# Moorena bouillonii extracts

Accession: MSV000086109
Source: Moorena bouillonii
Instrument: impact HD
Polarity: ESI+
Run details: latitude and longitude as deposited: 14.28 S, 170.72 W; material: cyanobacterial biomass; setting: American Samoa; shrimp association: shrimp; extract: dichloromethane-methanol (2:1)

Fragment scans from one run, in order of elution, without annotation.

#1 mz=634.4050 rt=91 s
large (> 40 %): 634.4042; 352.1649; 239.0727
medium (10–40 %): 479.2699; 353.1674; 210.1313
small (≤ 10 %): 232.1157; 240.0799; 480.2754; 250.1277

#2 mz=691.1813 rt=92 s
large (> 40 %): 198.0394; 215.0672; 211.0357
medium (10–40 %): 239.0329; 200.0197; 453.1241; 691.1801; 86.0655; 193.0241; 199.0414

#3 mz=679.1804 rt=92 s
large (> 40 %): 201.0504; 184.0229; 621.1357; 121.0746; 401.0881; 585.1583; 623.1353; 383.0769; 357.0959
medium (10–40 %): 385.0893

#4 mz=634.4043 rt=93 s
large (> 40 %): 634.4035; 352.1633; 239.0742
medium (10–40 %): 479.2680; 210.1308; 353.1680
small (≤ 10 %): 232.1150; 240.0767; 480.2752; 250.1235

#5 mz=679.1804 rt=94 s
large (> 40 %): 201.0503; 184.0231; 585.1594; 401.0880; 121.0748; 621.1357; 623.1351; 357.0956; 383.0772; 157.0555

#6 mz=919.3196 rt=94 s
large (> 40 %): 100.0830
medium (10–40 %): 883.3430; 919.3166; 885.3405; 884.3458
small (≤ 10 %): 886.3422; 101.0870; 198.0391; 477.2711; 575.0821

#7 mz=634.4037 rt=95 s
large (> 40 %): 634.4045; 352.1640; 239.0733
medium (10–40 %): 479.2694; 210.1320
small (≤ 10 %): 232.1152; 353.1686; 480.2746; 156.1155; 240.0797

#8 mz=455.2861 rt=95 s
large (> 40 %): 168.0803
medium (10–40 %): 136.0513; 79.0220; 321.2061; 169.0835; 95.0196; 109.0732
small (≤ 10 %): 137.0707; 185.1080; 135.0557

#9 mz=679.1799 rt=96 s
large (> 40 %): 201.0505; 184.0231; 621.1386; 585.1567; 401.0887; 623.1332; 121.0744
medium (10–40 %): 357.0948; 385.0901; 393.0727

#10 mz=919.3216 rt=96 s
large (> 40 %): 100.0829
medium (10–40 %): 919.3219; 883.3427; 885.3406; 884.3471
small (≤ 10 %): 101.0867; 886.3445; 477.2696; 198.0411; 575.0872

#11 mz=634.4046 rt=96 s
large (> 40 %): 634.4030; 352.1644; 239.0736
medium (10–40 %): 479.2674
small (≤ 10 %): 210.1317; 232.1149; 353.1662; 240.0760; 480.2721; 211.1360

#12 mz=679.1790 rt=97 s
large (> 40 %): 201.0502; 184.0238; 585.1594; 623.1332; 621.1356; 401.0887; 357.0940; 383.0755; 121.0749; 157.0550

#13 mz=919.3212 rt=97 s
large (> 40 %): 100.0828
medium (10–40 %): 919.3188; 883.3450; 884.3495; 885.3369
small (≤ 10 %): 477.2661; 886.3458; 101.0866; 198.0400; 577.0800

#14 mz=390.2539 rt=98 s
large (> 40 %): 263.1480; 390.2535
medium (10–40 %): 149.0013; 264.1495; 290.2301
small (≤ 10 %): 200.1104; 164.0852; 168.0769

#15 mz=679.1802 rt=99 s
large (> 40 %): 201.0509; 401.0882; 621.1366; 184.0233; 585.1574; 623.1364; 121.0752; 383.0755; 357.0935
medium (10–40 %): 157.0549

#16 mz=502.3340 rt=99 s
large (> 40 %): 114.1004; 502.3331
medium (10–40 %): 374.2219; 160.1115
small (≤ 10 %): 375.2243; 115.1028; 362.1995; 376.2290; 105.0441; 72.0468

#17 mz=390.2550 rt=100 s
large (> 40 %): 263.1472; 390.2545; 148.9987
medium (10–40 %): 182.0984
small (≤ 10 %): 264.1543; 290.2331; 200.1108; 133.9439

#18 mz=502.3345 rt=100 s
large (> 40 %): 114.1001
medium (10–40 %): 502.3353; 374.2207; 160.1118
small (≤ 10 %): 115.1035; 375.2240; 276.1862; 362.2032; 168.0816; 383.2134

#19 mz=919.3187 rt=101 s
large (> 40 %): 100.0830
medium (10–40 %): 883.3431; 919.3224; 884.3480; 885.3420
small (≤ 10 %): 198.0415; 101.0871; 886.3335; 477.2731; 541.1025

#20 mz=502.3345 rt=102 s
large (> 40 %): 114.1005; 374.2216; 502.3329
medium (10–40 %): 160.1114
small (≤ 10 %): 375.2253; 115.1031; 362.1956; 276.1807; 458.1576; 311.1789

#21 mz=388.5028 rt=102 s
large (> 40 %): 263.1471
medium (10–40 %): 148.9974; 264.1527
small (≤ 10 %): 133.9445; 168.0790; 245.9358

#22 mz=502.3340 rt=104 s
large (> 40 %): 114.1006; 374.2236; 502.3325
medium (10–40 %): 160.1106; 375.2289
small (≤ 10 %): 115.1045; 362.1998

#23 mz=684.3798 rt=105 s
large (> 40 %): 164.0854; 290.1261
medium (10–40 %): 99.0146; 417.2318; 291.1312; 165.0890
small (≤ 10 %): 262.1300; 622.0265; 418.2346; 276.1118

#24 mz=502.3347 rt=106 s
large (> 40 %): 114.1004; 502.3305
medium (10–40 %): 374.2231; 160.1114
small (≤ 10 %): 115.1041; 375.2218; 276.1812; 458.1602; 362.1987; 211.0713

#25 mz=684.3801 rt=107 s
large (> 40 %): 164.0852; 290.1266
medium (10–40 %): 99.0148; 417.2311; 291.1295; 165.0886
small (≤ 10 %): 262.1307; 418.2354; 292.1328; 263.1319

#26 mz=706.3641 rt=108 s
large (> 40 %): 706.3616
small (≤ 10 %): 417.2224; 312.1098; 524.3091; 644.0061; 542.2361; 525.3093; 703.3967; 486.2448; 608.3269

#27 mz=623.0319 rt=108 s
large (> 40 %): 623.0320; 540.0040
medium (10–40 %): 477.9859; 558.0155; 475.9904; 393.9640; 455.9827; 415.9664; 413.9710; 331.9446

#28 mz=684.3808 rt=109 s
large (> 40 %): 164.0852; 290.1264
medium (10–40 %): 99.0144; 417.2318; 291.1293; 165.0887
small (≤ 10 %): 262.1299; 418.2342; 263.1323; 292.1314

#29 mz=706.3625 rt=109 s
large (> 40 %): 706.3635
small (≤ 10 %): 312.1107; 417.2291; 524.3139; 644.0106; 418.2299; 461.0801; 608.3226; 622.0319; 438.2393

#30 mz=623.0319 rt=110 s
large (> 40 %): 623.0316; 540.0037
medium (10–40 %): 477.9854; 558.0152; 475.9893; 393.9635; 455.9825; 413.9705; 415.9664; 331.9440

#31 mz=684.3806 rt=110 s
large (> 40 %): 164.0851; 290.1264
medium (10–40 %): 99.0147; 291.1305; 417.2306; 165.0885
small (≤ 10 %): 262.1291; 418.2358; 263.1332; 292.1307

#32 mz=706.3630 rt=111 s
large (> 40 %): 706.3626
small (≤ 10 %): 417.2232; 644.0098; 312.1119; 524.3046; 225.0507; 542.2374; 622.0375; 525.3109; 198.0384

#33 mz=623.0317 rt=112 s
large (> 40 %): 623.0316; 540.0034
medium (10–40 %): 477.9848; 558.0148; 393.9631; 475.9897; 455.9823; 413.9715; 415.9650; 331.9441

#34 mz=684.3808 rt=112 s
large (> 40 %): 164.0851; 290.1261
medium (10–40 %): 99.0146; 291.1291; 417.2317; 165.0889; 262.1292
small (≤ 10 %): 418.2340; 263.1320; 276.1099

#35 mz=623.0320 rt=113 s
large (> 40 %): 623.0316; 540.0043
medium (10–40 %): 477.9860; 558.0148; 393.9643; 475.9893; 455.9829; 413.9714; 415.9661; 331.9441

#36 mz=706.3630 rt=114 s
large (> 40 %): 706.3632
small (≤ 10 %): 312.1109; 644.0087; 417.2213; 225.0521; 198.0374; 622.0317; 215.0678; 645.0170; 86.0641

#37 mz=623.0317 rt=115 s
large (> 40 %): 623.0314; 540.0042
medium (10–40 %): 477.9854; 558.0149; 393.9636; 475.9894; 455.9823; 413.9709; 415.9664; 331.9434

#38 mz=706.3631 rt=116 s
large (> 40 %): 706.3615
small (≤ 10 %): 215.0655; 417.2262; 225.0513; 198.0394; 312.1085; 644.0078; 524.3046; 622.0301; 383.1738

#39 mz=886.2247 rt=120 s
large (> 40 %): 886.2233; 790.2264; 850.2477
medium (10–40 %): 792.2214; 791.2255; 852.2480; 851.2487; 826.1964; 828.2014; 853.2526

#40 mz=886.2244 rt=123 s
large (> 40 %): 886.2214; 790.2247; 850.2488; 792.2241
medium (10–40 %): 852.2469; 791.2295; 851.2473; 826.2025; 793.2247
small (≤ 10 %): 828.2020

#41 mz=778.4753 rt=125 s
large (> 40 %): 778.4752
small (≤ 10 %): 532.3109; 550.3276; 735.4552; 665.3898; 488.3172; 734.4467; 621.3687; 533.3108; 666.3920

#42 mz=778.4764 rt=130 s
large (> 40 %): 778.4750
small (≤ 10 %): 532.3134; 734.4443; 665.3959; 776.4738; 666.3981; 389.2371; 621.3580; 550.3206; 735.4468

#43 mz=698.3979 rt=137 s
large (> 40 %): 290.1266; 164.0852
medium (10–40 %): 417.2323; 291.1291; 99.0144; 262.1289; 165.0891
small (≤ 10 %): 418.2354; 224.1490; 544.3386

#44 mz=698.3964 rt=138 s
large (> 40 %): 164.0851; 290.1264
medium (10–40 %): 99.0148; 417.2318; 291.1297; 262.1298; 165.0883
small (≤ 10 %): 418.2354; 224.1481; 544.3344

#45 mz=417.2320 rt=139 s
large (> 40 %): 164.0852
medium (10–40 %): 99.0148; 290.1264; 165.0883
small (≤ 10 %): 262.1293; 121.0377; 100.0188; 291.1307; 173.0732; 415.2661

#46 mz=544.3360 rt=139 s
large (> 40 %): 164.0853; 290.1270
medium (10–40 %): 99.0147; 224.1464; 291.1287; 165.0880
small (≤ 10 %): 262.1274; 100.0193; 156.0788; 417.2258

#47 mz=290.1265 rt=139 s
large (> 40 %): 164.0854; 99.0147
medium (10–40 %): 165.0884
small (≤ 10 %): 149.0603; 100.0184; 132.0559; 121.0393; 133.0643; 117.0307; 135.0575

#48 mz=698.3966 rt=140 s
large (> 40 %): 164.0852; 290.1264
medium (10–40 %): 417.2323; 99.0147; 291.1295; 165.0886; 262.1297
small (≤ 10 %): 418.2351; 224.1480; 544.3350

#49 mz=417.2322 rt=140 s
large (> 40 %): 164.0851
medium (10–40 %): 99.0149; 165.0882
small (≤ 10 %): 290.1265; 262.1303; 121.0374; 173.0736; 263.1351; 291.1303

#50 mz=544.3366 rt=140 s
large (> 40 %): 164.0851; 290.1257
medium (10–40 %): 99.0147; 224.1483; 165.0892; 291.1302
small (≤ 10 %): 262.1299; 417.2328; 156.0792; 128.0811

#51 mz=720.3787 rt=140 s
large (> 40 %): 720.3784
small (≤ 10 %): 431.2401; 312.1095; 313.1118; 432.2417; 622.3384; 556.2545; 500.2650

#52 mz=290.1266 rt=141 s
large (> 40 %): 164.0853; 99.0147
medium (10–40 %): 165.0883
small (≤ 10 %): 149.0606; 132.0557; 121.0385; 100.0170; 135.0563; 133.0636

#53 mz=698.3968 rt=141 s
large (> 40 %): 164.0853; 290.1265
medium (10–40 %): 417.2320; 99.0148; 291.1299; 262.1298; 165.0886
small (≤ 10 %): 418.2353; 224.1481; 544.3353

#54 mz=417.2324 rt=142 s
large (> 40 %): 164.0853
medium (10–40 %): 99.0147; 165.0883
small (≤ 10 %): 290.1266; 262.1293; 121.0384; 291.1306; 149.0609; 100.0175

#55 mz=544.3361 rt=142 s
large (> 40 %): 164.0853; 290.1263
medium (10–40 %): 99.0147; 224.1479; 165.0886
small (≤ 10 %): 291.1288; 156.0791; 262.1300; 417.2334; 128.0815

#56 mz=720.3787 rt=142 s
large (> 40 %): 720.3785
small (≤ 10 %): 312.1105; 431.2395; 432.2459; 313.1139; 622.3372; 556.2565; 433.2371; 291.1557

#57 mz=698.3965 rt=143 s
large (> 40 %): 164.0853; 290.1265
medium (10–40 %): 417.2322; 99.0149; 291.1299; 262.1300; 165.0885
small (≤ 10 %): 418.2354; 224.1479; 544.3359

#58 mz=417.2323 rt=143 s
large (> 40 %): 164.0852
medium (10–40 %): 99.0147; 290.1261; 165.0885
small (≤ 10 %): 121.0385; 262.1291; 291.1290; 149.0605

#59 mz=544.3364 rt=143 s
large (> 40 %): 164.0854; 290.1262
medium (10–40 %): 99.0147; 224.1476; 165.0891
small (≤ 10 %): 291.1297; 156.0792; 262.1299; 128.0813; 417.2326

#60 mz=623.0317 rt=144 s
large (> 40 %): 623.0318; 540.0040
medium (10–40 %): 477.9853; 558.0156; 475.9892; 393.9627; 455.9825; 413.9709; 415.9658
small (≤ 10 %): 541.0060
